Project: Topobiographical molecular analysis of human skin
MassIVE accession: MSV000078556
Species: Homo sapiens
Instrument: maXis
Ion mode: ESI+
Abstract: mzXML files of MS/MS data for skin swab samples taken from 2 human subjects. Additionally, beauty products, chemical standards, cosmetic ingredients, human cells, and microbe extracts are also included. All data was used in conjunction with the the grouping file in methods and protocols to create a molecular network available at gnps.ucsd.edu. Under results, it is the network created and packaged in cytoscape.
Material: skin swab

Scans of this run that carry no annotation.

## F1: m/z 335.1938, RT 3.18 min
<pre>
150.061;1.00
149.058;0.83
243.128;0.53
175.877;0.49
217.111;0.49
131.051;0.45
267.086;0.45
326.165;0.45
174.136;0.43
256.143;0.43
261.150;0.43
285.067;0.43
220.018;0.42
223.158;0.42
280.027;0.42
106.902;0.40
134.106;0.40
239.169;0.40
301.145;0.40
107.057;0.38
125.091;0.38
149.109;0.38
205.133;0.38
243.060;0.38
259.130;0.38
303.141;0.38
313.049;0.38
154.098;0.36
166.079;0.36
170.056;0.36
185.103;0.36
222.072;0.36
241.071;0.36
265.105;0.36
318.157;0.36
319.105;0.36
</pre>

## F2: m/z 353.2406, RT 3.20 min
<pre>
351.174;1.00
351.216;0.26
182.038;0.18
211.066;0.18
316.206;0.18
310.073;0.17
230.074;0.15
248.117;0.15
291.196;0.15
334.168;0.15
335.216;0.15
209.151;0.14
246.099;0.14
308.188;0.14
192.116;0.13
269.076;0.13
117.071;0.13
130.074;0.13
149.092;0.13
175.111;0.13
205.133;0.13
235.134;0.13
249.127;0.13
99.042;0.12
128.064;0.12
135.049;0.12
139.078;0.12
169.137;0.12
185.055;0.12
191.048;0.12
208.106;0.12
228.071;0.12
273.073;0.12
292.215;0.12
343.236;0.12
155.104;0.12
</pre>

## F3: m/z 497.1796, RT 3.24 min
<pre>
151.039;1.00
185.081;0.41
313.090;0.31
169.049;0.19
295.079;0.17
152.041;0.11
153.054;0.08
125.060;0.06
296.083;0.06
298.158;0.05
297.145;0.05
108.022;0.04
</pre>

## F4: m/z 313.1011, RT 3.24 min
<pre>
149.060;1.00
151.039;0.36
105.034;0.31
279.135;0.23
211.072;0.18
311.222;0.18
150.065;0.14
173.133;0.14
133.068;0.13
211.174;0.13
237.087;0.12
95.045;0.11
206.089;0.11
201.166;0.10
193.123;0.10
209.123;0.09
243.128;0.09
131.047;0.09
104.846;0.08
123.042;0.08
140.989;0.08
176.091;0.08
203.085;0.08
295.079;0.08
130.081;0.08
181.123;0.08
235.193;0.08
279.215;0.08
97.034;0.07
124.081;0.07
143.091;0.07
163.040;0.07
223.075;0.07
223.134;0.07
249.048;0.07
295.046;0.07
</pre>

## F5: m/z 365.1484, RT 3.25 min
<pre>
363.173;1.00
151.040;0.39
309.167;0.39
272.121;0.38
259.088;0.35
310.146;0.34
143.077;0.33
220.074;0.33
293.208;0.33
307.151;0.33
179.109;0.31
95.045;0.30
157.057;0.30
230.072;0.30
258.094;0.30
363.134;0.30
109.103;0.29
239.182;0.29
253.090;0.29
271.030;0.29
145.077;0.27
163.107;0.27
177.127;0.27
195.015;0.27
201.090;0.27
205.122;0.27
279.215;0.27
347.190;0.27
361.214;0.27
91.050;0.26
105.068;0.26
107.050;0.26
181.080;0.26
231.138;0.26
250.129;0.26
301.181;0.26
</pre>

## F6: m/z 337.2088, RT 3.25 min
<pre>
335.184;1.00
208.095;0.68
107.047;0.55
166.085;0.47
178.086;0.45
287.127;0.38
135.084;0.36
235.155;0.33
291.142;0.33
145.084;0.32
201.047;0.32
87.911;0.30
169.106;0.30
207.828;0.30
230.072;0.30
238.122;0.30
244.118;0.30
233.117;0.29
241.120;0.29
301.181;0.29
120.083;0.28
131.090;0.28
179.073;0.28
263.169;0.28
321.200;0.28
329.229;0.28
123.036;0.26
135.102;0.26
167.087;0.26
193.120;0.26
274.171;0.26
298.111;0.26
303.120;0.26
322.170;0.26
143.048;0.25
187.105;0.25
</pre>

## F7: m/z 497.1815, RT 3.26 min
<pre>
151.038;1.00
185.080;0.45
313.094;0.33
169.050;0.33
295.080;0.32
152.041;0.22
153.054;0.12
275.089;0.10
289.141;0.09
337.104;0.09
495.259;0.09
314.093;0.08
227.081;0.08
186.086;0.07
233.079;0.07
109.027;0.06
154.058;0.06
125.059;0.06
183.101;0.06
315.088;0.06
211.061;0.06
296.079;0.05
314.031;0.05
477.297;0.05
289.101;0.05
495.210;0.05
139.053;0.05
293.096;0.05
485.245;0.05
291.162;0.05
349.081;0.04
149.060;0.04
199.174;0.04
290.140;0.04
366.105;0.04
371.665;0.04
</pre>

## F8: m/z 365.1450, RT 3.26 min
<pre>
363.177;1.00
265.142;0.82
349.203;0.69
326.236;0.65
159.089;0.51
230.066;0.47
251.126;0.47
105.066;0.45
137.095;0.45
212.128;0.45
223.125;0.45
109.066;0.44
185.128;0.44
193.167;0.44
308.181;0.44
151.040;0.42
166.084;0.42
166.122;0.42
181.073;0.42
203.072;0.42
210.156;0.42
233.189;0.42
283.079;0.42
286.182;0.42
310.192;0.42
319.158;0.42
319.225;0.42
347.152;0.42
151.070;0.40
183.096;0.40
195.101;0.40
243.104;0.40
321.183;0.40
110.073;0.38
147.081;0.38
159.117;0.38
</pre>

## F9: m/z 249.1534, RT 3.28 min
<pre>
191.110;1.00
186.089;0.57
171.121;0.53
179.080;0.51
233.092;0.51
120.081;0.49
155.080;0.47
105.029;0.45
167.036;0.45
205.130;0.45
94.028;0.43
173.096;0.43
209.151;0.43
95.054;0.41
135.114;0.41
151.119;0.41
152.044;0.41
175.148;0.41
194.158;0.41
213.144;0.41
174.094;0.39
179.109;0.39
134.984;0.37
189.129;0.37
195.029;0.37
203.094;0.37
247.123;0.27
</pre>

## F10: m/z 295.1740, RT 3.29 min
<pre>
277.154;1.00
278.159;0.25
121.039;0.25
241.140;0.10
153.091;0.09
185.122;0.07
259.144;0.06
251.139;0.06
106.067;0.06
138.067;0.05
133.076;0.05
91.052;0.05
213.115;0.05
260.129;0.05
196.121;0.05
214.125;0.05
293.169;0.05
149.048;0.05
257.117;0.05
130.056;0.04
146.070;0.04
193.126;0.04
201.137;0.04
207.149;0.04
218.052;0.04
261.186;0.04
287.091;0.04
93.051;0.04
125.094;0.04
149.103;0.04
154.073;0.04
157.072;0.04
157.102;0.04
175.032;0.04
211.132;0.04
237.095;0.04
</pre>

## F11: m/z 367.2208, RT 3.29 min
<pre>
365.135;1.00
251.126;0.24
365.193;0.16
309.164;0.13
365.240;0.08
252.127;0.07
293.139;0.05
225.084;0.05
</pre>

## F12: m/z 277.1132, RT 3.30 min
<pre>
237.100;1.00
204.089;0.89
207.092;0.84
205.061;0.79
232.110;0.71
137.053;0.68
137.090;0.66
165.091;0.66
166.081;0.66
201.047;0.66
146.058;0.63
156.007;0.63
211.066;0.63
243.122;0.63
100.967;0.61
117.000;0.61
260.133;0.61
152.940;0.58
213.157;0.58
105.070;0.55
148.076;0.55
161.115;0.55
187.139;0.55
204.135;0.55
217.119;0.55
93.041;0.53
142.098;0.53
162.055;0.53
206.106;0.53
177.090;0.50
222.081;0.50
223.176;0.50
259.145;0.50
123.082;0.47
197.031;0.45
243.158;0.39
</pre>

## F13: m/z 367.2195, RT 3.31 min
<pre>
365.135;1.00
251.125;0.18
365.193;0.15
309.166;0.10
310.171;0.07
291.162;0.06
177.129;0.05
270.107;0.04
183.118;0.04
201.112;0.04
127.079;0.04
</pre>

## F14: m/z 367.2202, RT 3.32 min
<pre>
365.134;1.00
251.124;0.32
365.192;0.17
309.166;0.14
291.156;0.13
349.200;0.08
243.099;0.07
293.135;0.07
252.126;0.06
365.235;0.06
167.071;0.06
207.100;0.06
280.096;0.05
274.191;0.04
95.047;0.04
283.098;0.04
351.176;0.04
266.093;0.04
354.111;0.04
</pre>

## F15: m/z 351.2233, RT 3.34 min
<pre>
349.200;1.00
235.091;0.91
349.163;0.73
331.194;0.60
293.136;0.49
216.072;0.41
183.082;0.40
317.207;0.39
207.109;0.37
227.072;0.37
315.192;0.37
317.174;0.37
115.057;0.36
164.119;0.36
196.021;0.36
234.162;0.36
345.154;0.36
107.087;0.34
151.092;0.34
239.102;0.34
287.088;0.34
107.048;0.33
161.054;0.33
219.066;0.33
300.678;0.33
313.200;0.33
116.071;0.31
137.092;0.31
147.105;0.31
167.029;0.31
207.077;0.31
235.152;0.31
278.107;0.31
283.019;0.31
329.193;0.31
92.051;0.30
</pre>

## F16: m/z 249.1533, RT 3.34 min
<pre>
225.042;1.00
226.115;1.00
204.078;0.96
239.096;0.96
115.053;0.89
176.062;0.89
161.054;0.85
164.987;0.85
194.022;0.85
208.089;0.85
96.089;0.82
123.011;0.82
138.100;0.82
165.125;0.82
193.046;0.82
106.038;0.78
128.069;0.78
179.000;0.78
183.007;0.78
143.103;0.74
145.065;0.74
147.081;0.74
189.030;0.74
190.093;0.74
192.102;0.74
203.142;0.74
214.132;0.74
231.081;0.74
169.060;0.70
208.026;0.70
215.035;0.70
234.156;0.70
245.104;0.70
191.105;0.56
</pre>

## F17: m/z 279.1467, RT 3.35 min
<pre>
232.169;1.00
211.075;0.64
237.091;0.49
225.089;0.40
199.075;0.28
131.049;0.23
105.032;0.17
212.078;0.15
128.062;0.14
115.055;0.14
251.101;0.13
151.079;0.12
163.079;0.12
223.088;0.12
201.132;0.11
233.177;0.11
261.181;0.11
186.070;0.10
277.138;0.10
127.056;0.09
157.065;0.09
189.072;0.09
116.059;0.09
191.084;0.09
223.068;0.09
263.243;0.09
130.124;0.09
183.104;0.09
169.105;0.08
146.072;0.08
238.094;0.08
221.226;0.08
244.171;0.08
263.062;0.08
221.110;0.07
246.135;0.07
</pre>

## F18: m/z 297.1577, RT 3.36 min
<pre>
211.075;1.00
279.138;0.93
225.090;0.34
237.090;0.24
107.048;0.23
257.249;0.22
280.139;0.17
295.154;0.17
212.077;0.16
109.099;0.15
171.078;0.15
194.076;0.15
226.095;0.15
241.081;0.14
115.057;0.13
242.083;0.13
161.094;0.13
131.049;0.12
145.063;0.12
265.139;0.12
281.144;0.12
199.081;0.12
277.179;0.11
123.039;0.09
134.055;0.09
263.164;0.09
121.102;0.09
135.042;0.09
151.114;0.09
169.994;0.09
170.077;0.09
255.011;0.09
293.157;0.09
167.140;0.08
185.125;0.08
210.121;0.08
</pre>

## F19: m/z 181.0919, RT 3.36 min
<pre>
105.033;1.00
123.045;0.22
106.038;0.19
151.114;0.05
107.050;0.05
163.138;0.05
123.115;0.05
156.133;0.05
161.062;0.04
163.112;0.04
172.001;0.04
133.106;0.04
147.076;0.04
163.074;0.04
</pre>

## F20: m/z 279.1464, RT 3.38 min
<pre>
277.103;1.00
115.051;0.17
225.094;0.14
211.079;0.07
237.102;0.06
277.143;0.06
121.068;0.05
165.081;0.05
145.106;0.05
149.109;0.05
215.178;0.05
105.036;0.05
228.074;0.05
241.166;0.05
163.110;0.05
191.089;0.05
207.080;0.05
221.118;0.05
117.058;0.04
218.093;0.04
248.158;0.04
261.179;0.04
107.082;0.04
205.088;0.04
213.080;0.04
244.186;0.04
262.173;0.04
</pre>

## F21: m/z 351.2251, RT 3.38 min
<pre>
235.095;1.00
293.135;0.71
349.195;0.71
333.179;0.57
349.168;0.53
333.137;0.51
163.079;0.46
295.160;0.41
213.127;0.38
183.120;0.37
207.017;0.36
132.107;0.33
278.180;0.33
111.085;0.32
218.161;0.32
291.169;0.32
160.117;0.30
209.079;0.30
319.098;0.30
319.158;0.30
331.201;0.30
336.251;0.30
349.118;0.30
105.072;0.29
249.211;0.29
265.046;0.29
279.169;0.29
288.204;0.29
295.135;0.29
235.186;0.28
236.100;0.28
249.142;0.28
263.095;0.28
273.129;0.28
334.197;0.28
130.063;0.26
</pre>

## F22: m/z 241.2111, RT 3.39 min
<pre>
123.116;1.00
201.115;0.71
239.090;0.67
194.156;0.57
222.149;0.52
140.145;0.50
225.148;0.49
205.119;0.48
95.086;0.45
183.101;0.45
209.156;0.42
223.098;0.42
167.046;0.37
239.251;0.36
149.063;0.33
164.079;0.31
165.096;0.31
221.120;0.31
105.033;0.30
166.120;0.30
155.033;0.29
157.015;0.29
229.009;0.29
111.046;0.27
219.104;0.27
239.163;0.27
107.049;0.26
109.065;0.26
116.077;0.26
117.086;0.26
119.085;0.26
151.070;0.26
154.022;0.26
154.126;0.26
155.052;0.26
157.098;0.26
</pre>

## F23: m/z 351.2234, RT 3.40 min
<pre>
349.197;1.00
333.143;0.56
235.103;0.50
254.865;0.45
333.213;0.45
118.065;0.44
176.083;0.41
178.068;0.39
218.105;0.38
240.185;0.38
288.204;0.38
293.184;0.38
203.122;0.36
225.078;0.36
233.086;0.36
309.121;0.36
349.160;0.36
248.199;0.35
258.225;0.35
278.115;0.35
315.149;0.35
186.060;0.33
319.147;0.33
334.145;0.33
336.090;0.33
133.106;0.32
143.098;0.32
182.086;0.32
255.011;0.32
264.099;0.32
275.078;0.32
283.163;0.32
295.151;0.32
152.103;0.30
175.113;0.30
177.053;0.30
</pre>

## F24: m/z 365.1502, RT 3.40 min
<pre>
363.207;1.00
363.181;0.83
123.045;0.60
243.100;0.52
309.206;0.52
163.075;0.47
293.109;0.47
211.126;0.45
281.092;0.45
345.657;0.45
240.078;0.43
293.144;0.43
319.112;0.43
114.010;0.41
185.111;0.41
207.057;0.41
235.131;0.41
110.073;0.40
164.085;0.40
237.106;0.40
294.074;0.40
155.005;0.38
240.105;0.38
327.154;0.38
346.208;0.38
184.036;0.36
241.206;0.36
303.089;0.36
344.198;0.36
185.011;0.34
286.176;0.34
289.086;0.34
98.059;0.33
178.971;0.33
208.063;0.33
218.128;0.33
</pre>

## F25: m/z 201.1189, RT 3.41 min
<pre>
111.044;1.00
129.055;0.99
101.059;0.51
130.059;0.16
183.101;0.15
112.048;0.14
137.097;0.10
147.068;0.07
109.102;0.07
102.063;0.06
155.106;0.05
165.093;0.05
138.099;0.04
</pre>

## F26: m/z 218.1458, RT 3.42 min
<pre>
201.112;1.00
111.044;0.20
129.055;0.18
183.102;0.12
202.116;0.12
107.048;0.08
130.057;0.08
185.012;0.04
142.094;0.04
103.980;0.04
137.125;0.04
</pre>

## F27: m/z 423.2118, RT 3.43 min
<pre>
223.095;1.00
224.098;0.12
225.109;0.11
245.139;0.07
258.091;0.06
241.104;0.05
251.120;0.05
114.093;0.05
246.163;0.05
159.089;0.05
389.222;0.05
172.983;0.04
225.165;0.04
115.057;0.04
246.138;0.04
284.178;0.04
304.198;0.04
310.100;0.04
421.364;0.04
105.003;0.04
125.060;0.04
217.146;0.04
218.093;0.04
298.190;0.04
303.120;0.04
</pre>

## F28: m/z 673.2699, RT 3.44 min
<pre>
181.050;1.00
331.154;0.20
343.100;0.16
199.059;0.11
182.054;0.07
137.056;0.06
140.045;0.06
344.104;0.05
287.126;0.05
332.158;0.05
155.069;0.04
421.164;0.04
325.094;0.04
439.185;0.04
163.079;0.04
355.148;0.04
</pre>

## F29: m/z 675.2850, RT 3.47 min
<pre>
151.038;1.00
313.091;0.57
365.134;0.25
327.162;0.24
137.058;0.21
415.228;0.15
337.100;0.14
152.043;0.13
314.096;0.13
109.069;0.12
181.052;0.12
131.080;0.11
365.196;0.11
133.064;0.10
163.074;0.10
169.049;0.10
119.083;0.09
173.092;0.09
221.118;0.09
379.226;0.09
296.123;0.09
263.145;0.09
351.209;0.09
219.102;0.08
328.154;0.08
512.241;0.08
209.093;0.08
212.116;0.08
375.181;0.08
569.216;0.08
666.412;0.08
180.090;0.07
186.135;0.07
289.062;0.07
345.173;0.07
411.169;0.07
</pre>

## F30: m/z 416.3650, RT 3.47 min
<pre>
209.107;1.00
365.235;0.76
332.676;0.71
361.233;0.71
195.112;0.67
382.181;0.62
121.065;0.58
217.087;0.58
315.125;0.58
141.088;0.56
211.129;0.56
260.174;0.56
293.177;0.56
296.113;0.56
326.122;0.56
327.150;0.56
378.269;0.56
126.136;0.53
127.112;0.53
143.086;0.53
249.092;0.53
257.080;0.53
368.720;0.53
383.223;0.53
399.169;0.53
145.102;0.51
160.988;0.51
210.093;0.51
215.181;0.51
296.229;0.51
303.068;0.51
344.150;0.51
362.205;0.51
95.084;0.49
109.059;0.49
183.034;0.49
</pre>

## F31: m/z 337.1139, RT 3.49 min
<pre>
335.181;1.00
176.068;0.21
275.079;0.13
178.094;0.13
203.105;0.12
233.120;0.12
165.066;0.11
181.006;0.11
202.782;0.11
209.120;0.11
203.184;0.10
301.143;0.10
323.099;0.10
99.046;0.10
103.056;0.10
148.110;0.10
202.106;0.10
208.097;0.10
257.063;0.10
258.097;0.10
296.092;0.10
321.186;0.10
110.955;0.09
172.072;0.09
193.049;0.09
197.108;0.09
235.140;0.09
261.147;0.09
269.164;0.09
302.186;0.09
316.107;0.09
123.040;0.09
125.094;0.09
213.075;0.09
229.069;0.09
243.122;0.09
</pre>

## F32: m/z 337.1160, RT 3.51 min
<pre>
335.183;1.00
262.102;0.23
240.124;0.22
123.080;0.22
218.125;0.22
105.036;0.21
251.127;0.21
285.151;0.21
323.095;0.21
121.105;0.20
126.953;0.20
141.086;0.20
170.093;0.20
151.031;0.19
163.089;0.19
224.107;0.19
217.072;0.18
181.017;0.18
123.984;0.17
145.074;0.17
223.081;0.17
269.112;0.17
275.080;0.17
290.186;0.17
293.091;0.17
297.099;0.17
123.113;0.16
216.101;0.16
230.097;0.16
233.068;0.16
259.168;0.16
321.172;0.16
119.087;0.15
176.107;0.15
209.108;0.15
222.070;0.15
</pre>

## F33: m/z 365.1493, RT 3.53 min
<pre>
363.175;1.00
195.099;0.70
117.071;0.68
309.224;0.66
363.216;0.64
223.129;0.53
307.168;0.53
128.062;0.49
240.155;0.49
243.098;0.49
305.104;0.49
320.203;0.49
136.044;0.47
181.020;0.47
205.159;0.45
215.181;0.45
345.150;0.45
348.127;0.45
349.200;0.45
118.076;0.43
119.077;0.43
152.076;0.43
167.065;0.43
272.157;0.43
281.109;0.43
288.164;0.43
291.201;0.43
305.145;0.43
175.111;0.41
255.128;0.41
281.226;0.41
296.147;0.41
331.187;0.41
149.063;0.40
190.128;0.40
206.086;0.40
</pre>

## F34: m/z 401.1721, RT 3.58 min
<pre>
217.087;1.00
383.149;0.80
167.068;0.77
399.193;0.38
330.108;0.36
339.125;0.33
351.125;0.33
205.084;0.20
384.150;0.20
331.114;0.19
218.089;0.19
247.095;0.17
245.140;0.16
291.103;0.16
371.146;0.15
221.063;0.15
263.068;0.15
219.083;0.15
107.050;0.14
367.203;0.14
209.077;0.14
343.117;0.14
156.056;0.13
202.065;0.13
231.098;0.13
323.131;0.13
163.037;0.12
249.053;0.12
277.055;0.12
287.090;0.12
349.196;0.11
351.249;0.11
365.189;0.11
365.237;0.11
225.053;0.10
282.089;0.10
</pre>

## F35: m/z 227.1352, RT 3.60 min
<pre>
163.112;1.00
209.117;0.72
135.116;0.44
181.123;0.32
149.060;0.31
121.100;0.20
95.085;0.19
145.101;0.18
182.123;0.18
210.119;0.18
164.115;0.14
105.032;0.13
209.154;0.11
136.117;0.11
150.064;0.10
119.083;0.08
135.079;0.07
209.079;0.07
174.100;0.07
207.136;0.07
151.112;0.07
180.135;0.07
211.089;0.07
211.113;0.07
191.106;0.05
176.059;0.05
194.066;0.05
165.129;0.05
105.071;0.05
127.077;0.05
191.147;0.05
213.092;0.05
141.092;0.05
154.133;0.05
209.002;0.05
93.069;0.04
</pre>

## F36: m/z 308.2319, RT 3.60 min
<pre>
122.061;1.00
290.211;0.69
123.068;0.56
301.085;0.56
190.120;0.55
136.076;0.49
163.107;0.48
285.114;0.38
289.186;0.38
275.201;0.37
306.206;0.37
94.043;0.36
135.069;0.36
199.144;0.36
105.034;0.34
174.107;0.34
192.140;0.34
123.086;0.33
138.060;0.33
290.179;0.33
291.223;0.33
149.099;0.30
167.005;0.30
173.096;0.30
179.136;0.30
246.148;0.30
251.180;0.30
263.127;0.30
93.068;0.29
95.070;0.29
107.091;0.29
133.106;0.29
137.083;0.29
141.069;0.29
235.128;0.29
239.102;0.29
</pre>

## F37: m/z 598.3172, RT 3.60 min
<pre>
184.075;1.00
125.000;0.32
401.219;0.25
483.140;0.21
281.137;0.19
185.080;0.18
367.177;0.18
595.322;0.18
596.343;0.18
375.172;0.16
427.767;0.16
260.149;0.14
538.643;0.14
146.068;0.14
107.048;0.13
150.096;0.13
239.126;0.13
245.823;0.13
354.142;0.13
365.178;0.13
387.897;0.13
414.004;0.13
417.151;0.13
566.527;0.13
156.995;0.12
179.075;0.12
229.126;0.12
263.169;0.12
430.160;0.12
595.405;0.12
120.089;0.12
169.091;0.12
323.220;0.12
359.153;0.12
373.139;0.12
375.223;0.12
</pre>

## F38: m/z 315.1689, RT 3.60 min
<pre>
107.049;1.00
133.065;0.69
149.060;0.51
105.033;0.23
134.068;0.18
191.105;0.15
150.064;0.14
177.089;0.14
277.126;0.11
108.054;0.08
103.057;0.07
105.069;0.07
227.068;0.07
261.150;0.07
187.097;0.06
195.048;0.06
123.118;0.06
131.051;0.06
189.126;0.06
295.182;0.06
104.059;0.06
106.037;0.06
117.075;0.06
118.039;0.06
152.071;0.06
166.074;0.06
181.084;0.06
121.068;0.06
150.979;0.06
153.122;0.06
195.098;0.06
223.072;0.06
106.069;0.05
158.100;0.05
231.109;0.05
235.070;0.05
</pre>

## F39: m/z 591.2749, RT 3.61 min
<pre>
365.136;1.00
366.140;0.32
365.193;0.15
249.113;0.12
249.141;0.12
367.141;0.12
366.191;0.08
217.084;0.06
237.129;0.06
308.164;0.06
193.123;0.06
198.117;0.06
239.086;0.06
245.085;0.06
292.041;0.06
301.097;0.06
308.129;0.06
333.064;0.06
477.169;0.06
479.673;0.06
514.792;0.06
560.226;0.06
157.084;0.05
193.032;0.05
194.127;0.05
329.113;0.05
351.153;0.05
477.276;0.05
535.321;0.05
577.235;0.05
248.092;0.05
319.140;0.05
327.182;0.05
332.208;0.05
337.155;0.05
387.220;0.05
</pre>

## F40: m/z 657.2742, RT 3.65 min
<pre>
181.049;1.00
343.102;0.43
199.060;0.12
339.156;0.11
321.148;0.10
344.109;0.10
157.067;0.09
183.056;0.08
363.160;0.07
133.065;0.06
345.111;0.06
153.055;0.05
235.097;0.05
125.061;0.05
182.054;0.05
404.183;0.05
107.084;0.05
211.140;0.05
140.046;0.05
191.107;0.04
297.151;0.04
173.096;0.04
303.135;0.04
301.102;0.04
325.099;0.04
</pre>
